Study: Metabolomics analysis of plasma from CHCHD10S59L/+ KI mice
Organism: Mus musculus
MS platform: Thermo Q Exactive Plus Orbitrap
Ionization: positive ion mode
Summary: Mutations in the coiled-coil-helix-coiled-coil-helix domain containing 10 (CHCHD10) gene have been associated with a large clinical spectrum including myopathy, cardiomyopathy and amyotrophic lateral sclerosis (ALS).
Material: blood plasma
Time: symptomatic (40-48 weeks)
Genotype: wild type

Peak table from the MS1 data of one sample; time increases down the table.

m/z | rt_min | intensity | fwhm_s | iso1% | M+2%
444.795 | 6.85 | 3.1e5 | 9 | - | -
532.704 | 6.87 | 2.4e5 | 9 | - | -
190.912 | 6.88 | 6.1e5 | 14 | - | -
61.041 | 6.88 | 4.6e5 | 3 | - | -
114.893 | 6.88 | 4.1e5 | 18 | - | -
832.589 | 6.89 | 8.9e5 | 4 | 44 | -
60.045 | 6.89 | 3.5e5 | 8 | - | -
58.066 | 6.89 | 3.9e5 | 2 | - | -
112.896 | 6.90 | 1.4e6 | 19 | - | -
86.097 | 6.90 | 7.7e5 | 1 | - | -
409.284 | 6.90 | 6.8e5 | 3 | 24 | 8
480.310 | 6.92 | 3.9e5 | 4 | - | -
86.061 | 6.93 | 4.9e5 | 7 | 7 | -
58.066 | 6.93 | 8.4e5 | 2 | - | -
116.030 | 6.93 | 3.2e5 | 5 | - | -
225.971 | 6.94 | 9.1e5 | 5 | 7 | 15
133.032 | 6.94 | 7.9e5 | 6 | 6 | -
59.074 | 6.94 | 3.0e5 | 2 | - | -
795.613 | 6.94 | 2.4e5 | 4 | - | -
58.066 | 6.95 | 1.1e6 | 2 | - | -
846.542 | 6.95 | 8.5e5 | 5 | 44 | -
104.053 | 6.95 | 5.6e5 | 5 | - | -
61.041 | 6.95 | 5.1e5 | 4 | - | -
59.074 | 6.95 | 3.5e5 | 3 | - | -
83.061 | 6.96 | 1.2e6 | 18 | - | -
792.593 | 6.97 | 2.9e5 | 3 | - | -
531.428 | 6.97 | 2.8e5 | 5 | - | -
478.294 | 6.98 | 7.8e5 | 4 | 26 | -
796.588 | 6.98 | 6.3e5 | 3 | 50 | -
114.092 | 6.98 | 4.2e5 | 3 | - | -
60.045 | 6.98 | 3.7e5 | 14 | - | -
516.250 | 6.98 | 2.4e5 | 3 | 26 | -
72.082 | 6.99 | 4.6e5 | 9 | - | -
70.066 | 6.99 | 3.0e5 | 17 | - | -
120.102 | 6.99 | 2.9e5 | 15 | - | -
74.097 | 6.99 | 8.2e5 | 15 | 7 | -
114.092 | 7.00 | 4.2e5 | 2 | - | -
72.082 | 7.01 | 4.3e5 | 2 | - | -
258.900 | 7.01 | 2.6e5 | 8 | - | -
86.097 | 7.02 | 3.3e5 | 2 | - | -
804.556 | 7.02 | 5.6e5 | 5 | 53 | -
61.041 | 7.02 | 5.0e5 | 6 | - | -
454.294 | 7.03 | 1.2e6 | 4 | - | -
850.576 | 7.03 | 1.1e6 | 3 | - | -
768.593 | 7.03 | 7.0e5 | 3 | - | -
86.061 | 7.03 | 5.3e5 | 3 | - | -
106.087 | 7.03 | 2.0e6 | 166 | - | -
818.513 | 7.04 | 6.1e5 | 3 | 48 | -
851.579 | 7.04 | 5.4e5 | 3 | 59 | 25
144.139 | 7.04 | 4.3e5 | 6 | - | -
769.596 | 7.04 | 3.7e5 | 3 | - | -
455.298 | 7.04 | 2.5e5 | 4 | - | -
72.082 | 7.04 | 5.0e5 | 2 | - | -
86.097 | 7.04 | 3.3e5 | 1 | - | -
260.186 | 7.04 | 3.0e5 | 6 | 15 | -
88.076 | 7.05 | 1.3e6 | 30 | - | -
800.655 | 7.05 | 2.4e5 | 3 | 52 | -
264.845 | 7.05 | 3.2e5 | 9 | - | -
816.647 | 7.06 | 8.1e5 | 5 | 37 | -
834.590 | 7.06 | 3.6e5 | 5 | 47 | 26
744.592 | 7.06 | 2.7e5 | 3 | 36 | -
838.576 | 7.06 | 4.6e5 | 3 | 47 | 47
86.097 | 7.07 | 3.0e5 | 3 | - | -
125.000 | 7.07 | 2.9e5 | 4 | - | -
742.578 | 7.07 | 2.9e5 | 4 | 48 | -
237.087 | 7.07 | 4.9e5 | 6 | 19 | -
122.097 | 7.07 | 1.3e6 | 5 | - | -
98.985 | 7.07 | 5.9e5 | 4 | - | -
798.603 | 7.09 | 9.9e5 | 4 | 45 | -
798.565 | 7.10 | 3.6e5 | 2 | - | -
98.985 | 7.11 | 1.3e6 | 4 | - | -
217.108 | 7.11 | 3.0e5 | 10 | - | -
125.000 | 7.12 | 1.9e6 | 4 | - | -
791.628 | 7.12 | 1.2e6 | 4 | 16 | -
160.097 | 7.12 | 7.9e5 | 74 | - | -
770.608 | 7.12 | 6.8e5 | 3 | 39 | -
112.076 | 7.12 | 6.6e5 | 55 | - | -
817.071 | 7.12 | 3.3e5 | 3 | - | -
132.066 | 7.12 | 2.8e5 | 87 | - | -
61.041 | 7.12 | 5.5e5 | 10 | - | -
74.061 | 7.12 | 4.2e5 | 17 | - | -
787.181 | 7.12 | 4.0e5 | 2 | - | -
73.029 | 7.13 | 2.8e5 | 3 | - | -
806.563 | 7.14 | 1.2e6 | 6 | - | -
820.527 | 7.14 | 1.1e6 | 2 | 48 | -
718.577 | 7.14 | 2.6e5 | 3 | - | -
343.296 | 7.15 | 1.4e6 | 3 | 22 | -
810.544 | 7.15 | 1.1e6 | 2 | 56 | 69
100.076 | 7.15 | 3.2e5 | 14 | - | -
118.087 | 7.16 | 2.0e6 | 2 | - | -
381.252 | 7.16 | 6.4e5 | 3 | 18 | -
770.572 | 7.16 | 1.1e6 | 4 | 49 | -
173.092 | 7.16 | 5.0e5 | 9 | - | -
807.568 | 7.16 | 5.7e5 | 6 | - | -
240.233 | 7.16 | 3.6e5 | 3 | - | -
844.608 | 7.16 | 3.1e5 | 8 | - | -
794.570 | 7.16 | 3.0e5 | 3 | 55 | -
760.033 | 7.18 | 3.0e5 | 4 | 57 | -
829.617 | 7.18 | 2.9e5 | 7 | - | -
185.077 | 7.19 | 6.5e5 | 3 | - | -
789.043 | 7.19 | 2.8e5 | 3 | - | -
790.049 | 7.19 | 2.7e5 | 4 | 103 | -
149.101 | 7.19 | 9.7e5 | 61 | - | -
118.087 | 7.20 | 1.8e6 | 2 | - | -
144.066 | 7.20 | 1.6e6 | 21 | 10 | -
758.023 | 7.20 | 4.1e5 | 3 | - | -
58.065 | 7.20 | 2.6e5 | 5 | - | -
828.613 | 7.20 | 5.6e5 | 7 | - | -
160.061 | 7.20 | 2.6e5 | 11 | - | -
856.573 | 7.21 | 6.8e5 | 3 | - | -
782.062 | 7.21 | 3.1e5 | 4 | - | -
864.516 | 7.21 | 2.8e5 | 5 | - | -
759.138 | 7.21 | 2.6e5 | 3 | - | -
583.354 | 7.22 | 4.1e5 | 3 | - | -
158.154 | 7.22 | 3.4e5 | 6 | - | -
759.026 | 7.22 | 2.6e5 | 3 | - | -
744.593 | 7.22 | 1.5e6 | 3 | 48 | -
764.605 | 7.22 | 9.8e5 | 5 | 15 | -
814.598 | 7.22 | 7.3e5 | 3 | - | -
842.594 | 7.22 | 7.1e5 | 6 | - | -
857.577 | 7.22 | 4.7e5 | 3 | - | -
820.550 | 7.22 | 3.6e5 | 8 | 58 | -
177.095 | 7.22 | 3.0e5 | 5 | - | -
826.599 | 7.23 | 9.3e5 | 4 | 52 | -
824.582 | 7.23 | 5.1e5 | 8 | 55 | -
784.528 | 7.23 | 4.1e5 | 2 | 42 | -
794.512 | 7.23 | 3.9e5 | 6 | 54 | -
621.310 | 7.23 | 2.6e5 | 3 | - | -
830.593 | 7.23 | 6.4e5 | 3 | 67 | -
86.061 | 7.23 | 6.2e5 | 6 | - | -
744.557 | 7.24 | 2.1e6 | 3 | 54 | -
838.562 | 7.24 | 4.0e5 | 1 | 52 | -
815.602 | 7.24 | 3.6e5 | 3 | - | -
843.597 | 7.24 | 2.6e5 | 9 | - | -
748.585 | 7.24 | 7.9e5 | 4 | 38 | -
72.082 | 7.25 | 4.3e5 | 3 | - | -
70.066 | 7.25 | 2.8e5 | 10 | - | -
770.512 | 7.26 | 9.4e5 | 4 | 46 | -
72.082 | 7.26 | 4.1e5 | 2 | - | -
854.533 | 7.27 | 1.7e6 | 5 | 46 | 17
839.538 | 7.27 | 8.8e5 | 4 | - | -
820.591 | 7.27 | 2.6e5 | 4 | - | -
61.041 | 7.28 | 4.6e5 | 3 | - | -
822.565 | 7.28 | 1.2e6 | 4 | 55 | -
83.061 | 7.28 | 1.1e6 | 4 | - | -
838.536 | 7.29 | 2.0e6 | 4 | - | -
772.527 | 7.29 | 1.9e6 | 3 | 49 | 19
730.541 | 7.29 | 1.0e6 | 4 | 39 | -
98.985 | 7.29 | 4.3e5 | 2 | - | -
74.061 | 7.29 | 4.0e5 | 3 | - | -
836.519 | 7.30 | 5.6e5 | 5 | 45 | -
400.795 | 7.30 | 1.1e6 | 4 | 42 | -
858.588 | 7.30 | 4.8e5 | 4 | 49 | 13
399.787 | 7.30 | 4.4e5 | 5 | 54 | -
355.202 | 7.30 | 2.8e5 | 4 | 31 | -
796.552 | 7.30 | 1.6e6 | 4 | 51 | -
812.547 | 7.30 | 1.1e6 | 5 | 49 | -
852.516 | 7.30 | 5.1e5 | 6 | - | -
144.066 | 7.31 | 1.2e6 | 6 | - | -
840.549 | 7.31 | 5.2e5 | 8 | - | -
720.592 | 7.32 | 7.9e5 | 3 | 40 | 12
803.565 | 7.32 | 6.9e5 | 3 | 16 | -
90.092 | 7.32 | 5.0e5 | 4 | - | -
83.061 | 7.32 | 9.3e5 | 2 | - | -
61.041 | 7.32 | 4.5e5 | 1 | - | -
720.556 | 7.33 | 7.0e5 | 3 | 45 | 14
413.803 | 7.33 | 3.3e5 | 4 | 15 | -
786.567 | 7.34 | 1.6e6 | 3 | 48 | -
802.562 | 7.34 | 1.4e6 | 3 | - | -
784.588 | 7.34 | 9.2e5 | 7 | 48 | -
838.562 | 7.34 | 4.2e5 | 3 | 61 | -
784.551 | 7.34 | 3.4e5 | 4 | - | -
650.441 | 7.34 | 2.9e5 | 3 | 33 | -
391.789 | 7.34 | 7.4e5 | 8 | - | -
138.055 | 7.35 | 3.5e5 | 4 | - | -
476.350 | 7.36 | 2.9e5 | 4 | 38 | -
776.619 | 7.36 | 2.4e5 | 4 | 67 | 17
802.526 | 7.36 | 1.7e6 | 4 | 46 | -
72.082 | 7.37 | 4.2e5 | 2 | - | -
392.291 | 7.37 | 3.7e5 | 8 | - | -
74.061 | 7.37 | 3.4e5 | 5 | - | -
706.540 | 7.37 | 1.8e6 | 3 | 38 | 10
811.506 | 7.37 | 1.5e6 | 4 | - | -
794.533 | 7.38 | 2.1e6 | 3 | 46 | -
83.061 | 7.38 | 9.6e5 | 4 | - | -
98.985 | 7.38 | 4.3e5 | 5 | - | -
125.000 | 7.38 | 4.3e5 | 4 | - | -
386.779 | 7.39 | 1.7e6 | 3 | 45 | -
770.537 | 7.39 | 1.0e6 | 5 | 58 | -
324.229 | 7.39 | 3.5e5 | 5 | 23 | -
394.776 | 7.39 | 3.3e5 | 3 | - | -
832.572 | 7.39 | 1.5e6 | 14 | 48 | -
83.061 | 7.41 | 1.2e6 | 3 | - | -
144.066 | 7.41 | 1.1e6 | 45 | - | -
61.041 | 7.41 | 4.5e5 | 1 | - | -
567.239 | 7.41 | 1.1e6 | 6 | 29 | 5
112.896 | 7.41 | 5.5e5 | 4 | - | -
151.116 | 7.42 | 1.9e6 | 5 | 8 | -
74.097 | 7.42 | 6.2e5 | 6 | - | -
188.069 | 7.42 | 5.4e5 | 3 | - | -
114.092 | 7.42 | 5.3e5 | 25 | - | -
74.061 | 7.42 | 4.1e5 | 2 | - | -
84.912 | 7.43 | 8.8e5 | 2 | - | -
758.535 | 7.44 | 5.3e5 | 4 | 48 | -
810.531 | 7.44 | 1.2e6 | 8 | 45 | -
112.896 | 7.44 | 6.7e5 | 6 | - | -
170.118 | 7.44 | 2.8e5 | 5 | - | -
70.066 | 7.44 | 3.2e5 | 16 | - | -
84.912 | 7.45 | 1.0e6 | 3 | - | -
86.909 | 7.45 | 4.1e5 | 5 | - | -
385.771 | 7.45 | 3.1e5 | 5 | 54 | -
756.556 | 7.45 | 1.6e6 | 6 | 48 | -
812.516 | 7.45 | 1.4e6 | 9 | 43 | 24
83.061 | 7.45 | 8.8e5 | 1 | - | -
294.155 | 7.45 | 2.8e5 | 28 | - | -
98.985 | 7.46 | 2.8e5 | 21 | - | -
115.087 | 7.46 | 2.4e5 | 5 | - | -
61.041 | 7.47 | 4.1e5 | 2 | - | -
418.313 | 7.48 | 5.6e5 | 4 | 42 | -
824.486 | 7.48 | 5.2e5 | 3 | 53 | -
746.535 | 7.48 | 4.3e5 | 4 | 41 | -
808.513 | 7.48 | 3.1e5 | 3 | 51 | -
856.547 | 7.48 | 7.8e5 | 7 | - | -
840.577 | 7.50 | 8.3e5 | 7 | 41 | -
821.603 | 7.50 | 5.4e5 | 7 | 13 | -
400.795 | 7.50 | 4.1e5 | 7 | - | -
857.550 | 7.50 | 3.9e5 | 6 | 41 | -
246.171 | 7.51 | 9.4e5 | 5 | 13 | -
820.539 | 7.51 | 3.3e5 | 7 | 48 | -
778.590 | 7.51 | 3.1e5 | 6 | - | -
854.531 | 7.52 | 2.5e5 | 4 | 50 | -
321.218 | 7.53 | 5.8e5 | 6 | 20 | -
399.787 | 7.53 | 2.6e5 | 7 | - | -
748.515 | 7.53 | 3.0e5 | 3 | 42 | -
86.061 | 7.54 | 4.8e5 | 2 | - | -
61.041 | 7.54 | 5.0e5 | 7 | - | -
96.922 | 7.54 | 2.5e5 | 19 | - | -
74.097 | 7.55 | 7.0e5 | 7 | - | -
273.218 | 7.55 | 3.2e5 | 5 | 19 | -
74.061 | 7.55 | 3.4e5 | 9 | - | -
688.458 | 7.55 | 2.7e5 | 3 | 42 | -
826.528 | 7.56 | 9.0e5 | 5 | 46 | -
804.578 | 7.56 | 8.0e5 | 5 | 54 | 6
482.325 | 7.56 | 3.2e5 | 3 | 27 | -
73.085 | 7.57 | 1.1e6 | 5 | - | -
162.050 | 7.57 | 3.6e5 | 5 | - | -
112.896 | 7.58 | 6.1e5 | 17 | - | -
650.478 | 7.58 | 5.9e5 | 3 | 35 | -
842.525 | 7.58 | 4.4e5 | 7 | 54 | -
720.484 | 7.59 | 6.6e5 | 8 | 38 | 12
750.604 | 7.59 | 3.0e5 | 3 | 50 | 18
104.071 | 7.60 | 2.8e5 | 73 | - | -
829.518 | 7.61 | 1.6e6 | 7 | - | -
404.298 | 7.62 | 8.6e5 | 6 | 38 | -
386.779 | 7.62 | 6.2e5 | 8 | 46 | -
496.318 | 7.62 | 3.4e5 | 3 | 33 | -
674.478 | 7.62 | 3.2e5 | 7 | - | -
114.067 | 7.62 | 3.0e5 | 17 | - | -
802.526 | 7.63 | 1.0e6 | 10 | 47 | -
830.520 | 7.63 | 5.6e5 | 7 | - | -
856.575 | 7.63 | 3.8e5 | 5 | 53 | -
86.097 | 7.66 | 5.7e5 | 6 | - | -
746.499 | 7.69 | 1.1e6 | 5 | 43 | 12
380.257 | 7.69 | 3.3e5 | 4 | 20 | -
706.504 | 7.69 | 4.8e5 | 4 | 49 | 12
706.468 | 7.70 | 4.5e5 | 6 | 42 | -
61.041 | 7.72 | 4.5e5 | 5 | - | -
714.473 | 7.72 | 4.3e5 | 5 | 40 | -
754.468 | 7.72 | 2.8e5 | 3 | 48 | -
770.440 | 7.73 | 4.3e5 | 3 | 55 | 19
622.446 | 7.73 | 9.2e5 | 3 | 40 | 9
131.082 | 7.74 | 1.6e6 | 8 | - | -
692.452 | 7.74 | 1.1e6 | 4 | 37 | 11
744.484 | 7.74 | 3.2e5 | 5 | - | -
484.316 | 7.75 | 8.7e5 | 4 | 27 | -
462.334 | 7.76 | 9.4e5 | 4 | 28 | 6
716.489 | 7.76 | 9.2e5 | 4 | 42 | -
500.290 | 7.76 | 3.7e5 | 4 | 36 | -
828.543 | 7.78 | 1.4e6 | 5 | - | -
730.468 | 7.78 | 9.7e5 | 6 | 42 | -
104.108 | 7.78 | 4.3e5 | 17 | - | -
708.483 | 7.79 | 1.4e6 | 3 | 38 | 11
829.547 | 7.79 | 7.2e5 | 5 | - | -
822.552 | 7.79 | 4.1e5 | 4 | 45 | 12
245.125 | 7.79 | 3.3e5 | 6 | 9 | -
374.281 | 7.81 | 6.3e5 | 4 | 26 | -
742.443 | 7.81 | 2.4e5 | 3 | 43 | 22
798.567 | 7.82 | 3.9e5 | 4 | 48 | 19
726.471 | 7.82 | 2.6e5 | 5 | 43 | -
61.041 | 7.82 | 4.2e5 | 10 | - | -
567.239 | 7.82 | 1.8e6 | 6 | 31 | 5
172.095 | 7.83 | 2.8e5 | 19 | - | -
282.120 | 7.85 | 1.4e6 | 4 | 13 | -
112.076 | 7.85 | 5.9e5 | 8 | 6 | -
844.539 | 7.85 | 3.9e5 | 16 | - | -
240.102 | 7.85 | 3.4e5 | 4 | 23 | -
678.437 | 7.86 | 7.1e5 | 5 | 38 | -
702.473 | 7.86 | 6.1e5 | 11 | 42 | -
74.097 | 7.87 | 1.0e6 | 29 | - | -
692.488 | 7.88 | 5.9e5 | 5 | 45 | 12
123.056 | 7.88 | 2.5e5 | 6 | - | -
742.408 | 7.88 | 5.1e5 | 4 | - | -
686.442 | 7.89 | 5.8e5 | 4 | 41 | -
726.435 | 7.89 | 5.1e5 | 4 | 46 | -
692.452 | 7.89 | 4.0e5 | 5 | - | -
278.187 | 7.91 | 2.6e5 | 4 | - | -
88.076 | 7.92 | 1.6e6 | 40 | - | -
86.061 | 7.92 | 6.1e5 | 22 | - | -
61.041 | 7.92 | 4.5e5 | 7 | - | -
688.457 | 7.94 | 1.7e6 | 5 | 43 | -
184.074 | 7.97 | 8.3e5 | 6 | 7 | -
712.455 | 7.97 | 2.8e5 | 4 | 40 | -
702.435 | 7.97 | 3.1e5 | 7 | - | -
770.536 | 7.99 | 6.1e5 | 4 | 50 | -
720.483 | 8.00 | 7.2e5 | 9 | - | -
732.483 | 8.00 | 3.8e5 | 5 | 50 | -
790.562 | 8.01 | 3.9e5 | 5 | - | -
194.139 | 8.01 | 1.0e6 | 4 | 10 | -
698.439 | 8.02 | 9.1e5 | 5 | 40 | -
675.445 | 8.02 | 4.5e5 | 5 | - | -
846.553 | 8.02 | 3.2e5 | 10 | - | -
715.416 | 8.02 | 3.0e5 | 6 | - | -
721.487 | 8.02 | 2.9e5 | 9 | - | -
104.080 | 8.02 | 2.9e5 | 2 | - | -
86.061 | 8.03 | 8.2e5 | 12 | 7 | -
706.503 | 8.03 | 3.6e5 | 3 | - | -
714.413 | 8.04 | 6.8e5 | 6 | - | -
690.436 | 8.04 | 4.4e5 | 4 | 45 | -
58.066 | 8.05 | 1.3e6 | 2 | - | -
104.079 | 8.05 | 1.5e6 | 2 | - | -
59.074 | 8.05 | 3.4e5 | 3 | - | -
313.213 | 8.06 | 4.8e5 | 3 | - | -
704.488 | 8.06 | 2.8e5 | 4 | 55 | -
58.066 | 8.07 | 1.8e6 | 3 | - | -
61.041 | 8.07 | 5.8e5 | 9 | - | -
59.074 | 8.07 | 4.8e5 | 3 | - | -
88.076 | 8.08 | 1.8e6 | 3 | - | -
114.092 | 8.09 | 5.5e5 | 49 | - | -
83.061 | 8.10 | 1.4e6 | 39 | - | -
664.421 | 8.10 | 1.1e6 | 6 | - | -
736.506 | 8.10 | 4.6e5 | 3 | - | -
104.085 | 8.10 | 5.2e5 | 3 | - | -
104.130 | 8.10 | 4.7e5 | 1 | - | -
756.481 | 8.10 | 4.3e5 | 4 | 52 | -
104.136 | 8.11 | 1.6e6 | 3 | - | -
772.452 | 8.11 | 4.4e5 | 4 | 46 | -
70.066 | 8.11 | 3.7e5 | 29 | - | -
104.080 | 8.13 | 1.1e6 | 2 | - | -
665.424 | 8.13 | 3.9e5 | 7 | - | -
143.118 | 8.13 | 2.8e5 | 4 | - | -
678.436 | 8.13 | 2.7e5 | 5 | - | -
639.260 | 8.13 | 2.4e5 | 3 | - | -
519.392 | 8.13 | 5.1e5 | 2 | - | -
716.451 | 8.14 | 1.7e6 | 4 | 36 | -
126.092 | 8.14 | 3.4e5 | 4 | - | -
732.423 | 8.14 | 6.9e5 | 3 | 41 | -
144.066 | 8.14 | 9.4e5 | 2 | - | -
307.202 | 8.14 | 5.9e5 | 4 | 19 | -
86.061 | 8.15 | 6.5e5 | 1 | - | -
83.061 | 8.15 | 1.3e6 | 2 | - | -
718.468 | 8.15 | 1.3e6 | 5 | 37 | -
674.442 | 8.16 | 1.7e6 | 5 | 47 | -
61.041 | 8.16 | 4.4e5 | 1 | - | -
98.985 | 8.16 | 3.6e5 | 3 | - | -
112.076 | 8.17 | 5.4e5 | 26 | - | -
684.424 | 8.17 | 4.5e5 | 9 | - | -
758.463 | 8.17 | 2.5e5 | 7 | 48 | -
702.412 | 8.18 | 8.2e5 | 4 | 38 | -
700.397 | 8.18 | 4.5e5 | 5 | 43 | -
707.471 | 8.18 | 2.5e5 | 5 | - | -
184.074 | 8.19 | 1.3e6 | 5 | - | -
686.439 | 8.19 | 8.4e5 | 6 | 40 | -
125.000 | 8.19 | 3.6e5 | 5 | - | -
732.483 | 8.19 | 1.1e6 | 5 | 44 | -
636.462 | 8.20 | 2.6e5 | 4 | 47 | -
186.088 | 8.20 | 1.7e6 | 4 | 8 | -
61.041 | 8.20 | 4.6e5 | 5 | - | -
704.452 | 8.21 | 6.9e5 | 4 | 45 | -
262.129 | 8.21 | 4.5e5 | 20 | - | -
154.098 | 8.21 | 4.4e5 | 5 | - | -
714.436 | 8.22 | 5.2e5 | 5 | 41 | -
525.191 | 8.22 | 4.2e5 | 9 | 31 | -
730.407 | 8.22 | 2.5e5 | 4 | - | -
678.473 | 8.23 | 8.1e5 | 5 | 39 | -
489.381 | 8.23 | 5.3e5 | 4 | 31 | -
104.071 | 8.23 | 4.9e5 | 7 | - | -
280.140 | 8.23 | 4.5e5 | 21 | - | -
86.061 | 8.24 | 5.8e5 | 6 | - | -
100.076 | 8.25 | 4.4e5 | 142 | - | -
648.426 | 8.26 | 1.4e6 | 6 | 36 | -
702.436 | 8.26 | 6.9e5 | 5 | 44 | -
720.483 | 8.27 | 5.4e5 | 5 | 54 | -
594.415 | 8.27 | 4.6e5 | 3 | 38 | -
676.457 | 8.27 | 6.5e5 | 4 | 43 | -
689.461 | 8.27 | 4.9e5 | 4 | - | -
747.466 | 8.27 | 3.1e5 | 6 | - | -
470.300 | 8.27 | 3.3e5 | 4 | 27 | -
688.457 | 8.28 | 1.3e6 | 4 | - | -
746.463 | 8.28 | 7.3e5 | 6 | - | -
676.421 | 8.29 | 8.7e5 | 6 | 38 | -
